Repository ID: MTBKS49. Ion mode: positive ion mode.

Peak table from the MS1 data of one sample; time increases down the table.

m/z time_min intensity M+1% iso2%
384.839 0.09 6.1e1 - -
281.046 0.18 4.6e1 - -
377.847 0.19 3.8e1 - -
298.860 0.22 3.4e1 - -
384.843 0.23 4.9e1 - -
149.934 0.25 5.8e1 - -
382.837 0.25 6.2e1 - -
188.975 0.25 3.5e1 - -
384.838 0.27 5.5e1 - -
382.842 0.30 6.0e1 - -
147.953 0.30 4.6e1 - -
385.837 0.31 4.9e1 - -
142.960 0.31 4.0e1 - -
339.815 0.33 4.1e1 - -
146.957 0.34 3.7e1 - -
138.974 0.37 4.5e1 - -
142.962 0.37 4.0e1 - -
147.943 0.38 8.9e1 - -
381.842 0.39 4.2e1 - -
182.963 0.41 1.1e2 - -
281.053 0.41 5.2e1 - -
117.961 0.41 8.9e1 - -
386.842 0.42 5.0e1 - -
116.953 0.42 4.9e1 - -
103.962 0.44 3.8e1 - -
178.991 0.46 3.4e1 - -
140.952 0.49 6.4e1 - -
383.841 0.49 5.5e1 - -
297.085 0.50 7.0e1 - -
147.953 0.51 5.0e1 - -
281.051 0.52 5.7e1 - -
489.747 0.52 3.5e1 - -
381.837 0.53 4.7e1 - -
345.817 0.53 3.8e1 - -
385.839 0.54 4.6e1 - -
341.817 0.55 3.9e1 - -
149.933 0.57 4.5e1 - -
384.840 0.58 5.5e1 - -
146.959 0.58 3.4e1 - -
139.989 0.59 1.2e2 - -
182.967 0.59 1.2e2 - -
147.944 0.59 1.0e2 - -
144.964 0.59 4.8e1 - -
383.840 0.61 6.1e1 - -
385.841 0.61 4.3e1 - -
161.970 0.61 3.9e1 - -
297.081 0.62 7.7e1 - -
100.961 0.62 4.0e1 - -
149.935 0.63 5.9e1 - -
281.053 0.63 5.6e1 - -
185.987 0.63 4.7e1 - -
382.839 0.64 6.8e1 - -
381.842 0.64 4.4e1 - -
161.972 0.64 3.5e1 - -
379.843 0.64 3.4e1 - -
116.952 0.65 4.1e1 - -
103.964 0.65 3.6e1 - -
223.065 0.66 4.4e1 - -
230.890 0.69 9.2e1 - -
318.875 0.69 9.9e1 - -
448.836 0.70 1.2e2 - -
429.847 0.71 6.9e1 - -
417.877 0.71 5.9e1 - -
400.901 0.72 1.3e2 - -
130.967 0.72 1.2e2 - -
749.764 0.72 5.5e1 - -
933.712 0.72 5.2e1 - -
415.878 0.73 1.1e2 - -
201.973 0.73 1.0e2 - -
546.834 0.73 9.4e1 - -
255.943 0.73 8.7e1 - -
559.844 0.73 7.3e1 - -
792.746 0.73 7.2e1 - -
659.820 0.73 6.8e1 - -
891.720 0.73 5.9e1 - -
284.926 0.73 5.9e1 - -
300.899 0.73 5.7e1 - -
633.797 0.73 5.4e1 - -
825.748 0.73 5.4e1 - -
897.722 0.73 4.8e1 - -
615.820 0.73 4.7e1 - -
898.736 0.73 4.4e1 - -
575.826 0.74 1.4e2 - -
576.823 0.74 1.4e2 - -
114.989 0.74 1.2e2 - -
832.745 0.74 1.2e2 74 81
426.897 0.74 1.2e2 - -
690.790 0.74 1.2e2 - -
706.783 0.74 1.1e2 - -
528.855 0.74 1.1e2 - -
689.793 0.74 1.1e2 - -
640.806 0.74 1.0e2 - -
314.919 0.74 9.7e1 - -
202.934 0.74 9.6e1 - -
783.749 0.74 8.9e1 - -
754.760 0.74 8.0e1 76 80
763.760 0.74 7.1e1 - -
820.738 0.74 7.1e1 - -
581.822 0.74 7.1e1 - -
864.720 0.74 6.9e1 - -
